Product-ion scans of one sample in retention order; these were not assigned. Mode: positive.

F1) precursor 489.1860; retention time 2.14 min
big peaks (>20%): [125.107 489.183]
mid-size peaks (5-20%): [365.085]
small peaks (<5%): [85.872 171.846 193.089 197.127 197.145 201.761]

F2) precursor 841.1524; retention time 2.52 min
big peaks (>20%): [369.029 387.039 393.030 399.036 411.039]
mid-size peaks (5-20%): [351.017 381.028 417.051 468.224 471.059 675.104 795.145]
small peaks (<5%): [154.829 218.800 299.235 318.309 371.420 405.047 445.987 592.699]

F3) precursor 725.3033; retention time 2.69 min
big peaks (>20%): [182.081 194.081 204.066 212.092]
mid-size peaks (5-20%): [138.091 152.071 166.086 172.039 200.092 301.118 315.133 319.129 325.118 333.144 357.145 508.208]
small peaks (<5%): [122.060 124.076 177.055 190.050 259.108 283.108 323.102 343.130 494.190]

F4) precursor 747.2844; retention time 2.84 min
big peaks (>20%): [317.089 361.080 747.281]
mid-size peaks (5-20%): [179.057 233.932 234.075 393.107 509.209 534.704 545.400 715.258]

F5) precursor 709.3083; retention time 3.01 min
big peaks (>20%): [204.066 339.135 367.130 520.208 552.232]
mid-size peaks (5-20%): [99.942 166.086 285.123 301.118 303.130 325.118 334.151 343.014 355.130 488.181 549.865 627.241]

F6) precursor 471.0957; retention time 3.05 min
big peaks (>20%): [98.984 174.992 251.000]
mid-size peaks (5-20%): [163.039 309.042]
small peaks (<5%): [233.035]

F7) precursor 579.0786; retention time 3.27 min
big peaks (>20%): [255.016 272.982 535.088 579.077]
mid-size peaks (5-20%): [179.008 196.974 303.104 329.083 331.022 459.081 503.067]
small peaks (<5%): [160.998 164.097 173.097 177.057 197.908 204.044 285.094 493.080]

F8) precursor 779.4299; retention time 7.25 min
big peaks (>20%): [667.452]
mid-size peaks (5-20%): [134.982 137.060 331.263 349.200 387.288]
small peaks (<5%): [81.070 93.070 95.086 107.085 131.086 133.101 147.117 169.026 184.072 277.177 405.297]

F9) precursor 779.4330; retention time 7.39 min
big peaks (>20%): [667.451]
mid-size peaks (5-20%): [331.262 387.289]
small peaks (<5%): [81.070 95.086 134.982 137.060 277.180 303.268 349.199 685.466]

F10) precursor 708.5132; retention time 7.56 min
big peaks (>20%): [383.141 439.204 495.266 551.329 607.392 663.455]
mid-size peaks (5-20%): [327.078]
small peaks (<5%): [596.472]

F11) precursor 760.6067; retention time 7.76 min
big peaks (>20%): [184.073 571.471]
mid-size peaks (5-20%): [86.097 125.000]
small peaks (<5%): [97.101]

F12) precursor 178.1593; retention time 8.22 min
big peaks (>20%): [178.159]
mid-size peaks (5-20%): [119.049 131.974 159.970]
small peaks (<5%): [75.019 88.022 89.964 113.964 121.089 135.104 138.908 149.120 149.985 172.953]

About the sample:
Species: Cucumis melo
MS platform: Q Exactive
Study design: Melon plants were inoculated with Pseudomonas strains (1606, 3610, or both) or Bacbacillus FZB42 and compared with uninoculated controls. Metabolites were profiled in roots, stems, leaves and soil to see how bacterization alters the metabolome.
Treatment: uninoculated control
Material: leaf 4
Study: bacterized plants
Tags: Bacterized plants
Accession: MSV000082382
